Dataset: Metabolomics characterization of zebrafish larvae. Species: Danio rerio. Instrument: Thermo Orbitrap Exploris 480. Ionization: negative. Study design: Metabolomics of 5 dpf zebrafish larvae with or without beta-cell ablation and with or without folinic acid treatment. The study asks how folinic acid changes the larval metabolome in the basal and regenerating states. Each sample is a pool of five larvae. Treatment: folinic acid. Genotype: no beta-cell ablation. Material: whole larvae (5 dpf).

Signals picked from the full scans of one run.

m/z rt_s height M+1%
90.650 474 6.2e4 -
845.850 475 4.5e5 137
813.832 475 2.6e5 -
196.895 475 1.8e5 -
837.841 475 1.5e5 107
401.130 475 1.5e5 22
439.086 475 1.4e5 16
844.846 475 1.2e5 -
813.330 475 1.2e5 -
387.115 475 8.8e4 -
812.829 475 7.1e4 -
814.334 476 4.5e5 -
78.959 476 4.4e5 -
864.827 476 3.4e5 170
838.842 476 3.2e5 138
88.988 476 2.8e5 -
845.348 476 2.5e5 -
156.997 476 1.7e5 -
90.706 476 1.5e5 -
174.954 476 1.4e5 -
176.949 476 1.3e5 -
863.824 476 1.3e5 133
806.834 476 1.2e5 140
384.115 476 7.8e4 -
365.051 476 7.6e4 -
857.342 476 7.3e4 -
888.296 476 7.2e4 145
844.345 476 6.2e4 -
90.594 476 5.3e4 -
836.335 476 5.0e4 107
137.986 476 5.0e4 -
361.038 476 4.9e4 -
761.757 476 1.5e5 68
357.178 476 1.2e5 15
222.062 478 5.1e5 7
451.126 478 1.5e5 -
413.170 478 1.2e5 -
302.147 478 1.1e5 22
399.155 478 7.2e4 -
711.233 478 5.6e4 65
252.988 478 5.5e4 -
179.056 479 5.6e5 7
239.077 479 5.2e5 11
88.988 479 2.3e5 -
353.149 479 2.1e5 -
318.169 479 8.0e4 -
277.033 479 7.2e4 -
897.366 479 5.6e4 -
99.009 479 5.1e4 -
274.141 479 3.6e5 13
120.032 479 1.7e5 -
898.371 480 2.2e5 146
288.169 480 1.7e5 -
897.869 480 9.9e4 -
252.039 481 1.2e5 -
288.131 481 2.1e5 10
286.189 481 9.1e4 -
485.161 483 6.6e4 -
120.032 486 2.3e5 -
93.009 486 2.0e5 -
88.988 486 1.7e5 -
75.009 486 9.7e4 -
202.091 486 5.3e4 -
112.986 486 1.6e5 -
205.119 488 1.3e5 12
239.115 488 7.0e4 -
208.119 488 1.5e5 -
191.104 488 7.4e4 -
85.004 489 5.1e5 -
188.104 489 8.6e4 -
222.135 490 3.4e5 10
78.959 490 1.7e5 -
93.009 490 1.5e5 7
120.032 491 1.7e5 -
88.004 492 1.6e5 -
197.102 494 3.5e5 -
244.093 494 2.7e5 -
267.079 494 7.2e4 -
319.037 494 7.0e4 -
247.093 494 6.7e4 -
196.099 494 5.3e4 -
243.090 494 5.0e4 -
301.205 494 4.9e4 -
116.929 495 2.1e5 -
220.088 495 1.5e5 -
83.025 495 1.4e5 -
243.042 495 1.0e5 -
296.083 495 9.7e4 -
343.074 495 5.6e4 -
197.109 495 5.4e4 -
124.002 496 2.8e5 -
258.182 496 1.5e5 17
272.173 496 5.4e4 -
92.025 496 5.4e4 -
103.004 496 5.2e4 -
112.986 498 2.2e5 -
116.929 498 3.5e5 -
140.986 498 2.2e5 -
119.035 498 2.1e5 -
78.959 498 1.7e5 -
88.988 498 1.7e5 -
88.004 498 1.5e5 -
196.902 498 6.9e4 -
96.976 498 5.0e4 -
106.041 499 1.7e5 -
120.032 500 2.2e5 -
689.295 501 7.3e4 -
260.136 501 6.8e4 -
232.130 501 5.5e4 -
195.906 503 1.5e5 -
195.051 504 4.5e5 -
204.059 504 1.1e5 -
270.003 504 5.4e4 -
226.997 504 4.9e4 -
85.004 504 5.7e5 -
116.929 504 2.8e5 -
111.020 505 5.5e4 -
91.030 505 5.5e4 -
119.035 506 2.4e5 -
120.032 506 1.8e5 -
88.004 506 1.6e5 -
109.041 506 8.6e4 -
244.167 506 6.7e4 -
164.957 506 5.9e4 -
96.976 506 5.6e4 -
94.981 509 1.1e5 -
274.152 510 9.9e4 -
85.004 511 5.2e5 -
112.986 511 2.5e5 -
178.973 511 1.4e5 -
75.009 511 1.3e5 -
96.976 511 5.1e4 -
78.959 512 1.3e5 -
109.986 512 8.2e4 -
116.929 515 2.6e5 -
244.142 515 4.8e4 -
85.004 516 5.7e5 -
172.958 516 5.1e5 -
120.032 516 2.4e5 -
126.965 516 2.4e5 -
88.004 516 1.8e5 -
93.009 516 1.5e5 10
103.015 516 1.5e5 -
196.994 516 1.1e5 -
166.984 516 7.2e4 -
173.958 516 6.9e4 -
154.947 516 6.7e4 -
202.066 516 5.1e4 -
83.025 517 2.3e5 -
119.035 517 2.2e5 7
78.959 517 1.2e5 -
680.290 517 1.1e5 -
679.788 517 5.8e4 -
124.002 517 3.2e5 4
246.146 517 1.2e5 -
764.326 520 1.3e5 -
763.824 520 8.0e4 18
142.020 521 6.0e4 -
98.025 522 9.1e4 -
119.035 524 2.1e5 -
116.929 525 2.6e5 -
120.032 525 1.7e5 -
232.130 525 5.2e4 -
75.009 526 1.6e5 -
242.151 526 5.4e4 -
112.986 528 2.2e5 -
119.035 531 2.3e5 -
88.004 531 1.5e5 -
94.981 531 9.9e4 -
116.929 532 3.0e5 -
162.893 532 1.0e5 -
240.871 533 1.2e5 -
238.870 533 9.0e4 -
234.872 533 8.5e4 -
237.871 534 8.0e4 -
156.895 534 6.1e4 -
99.006 534 5.3e4 -
239.871 534 5.2e4 -
242.873 534 5.0e4 -
223.020 534 5.7e4 -
126.965 536 2.3e5 -
120.032 536 1.8e5 7
272.883 536 1.5e5 -
232.925 536 9.9e4 -
236.953 536 9.7e4 -
208.935 536 7.3e4 -
192.911 536 5.6e4 -
202.091 536 5.2e4 -
88.004 537 1.2e5 -
127.001 537 3.9e5 -
116.929 537 3.4e5 -
83.025 537 1.7e5 -
160.893 537 7.8e4 -
164.895 537 5.2e4 -
232.979 538 1.1e5 -
159.894 538 7.5e4 -
216.135 540 7.4e4 -
244.142 541 5.4e4 -
85.004 542 5.7e5 -
134.047 542 1.2e5 -
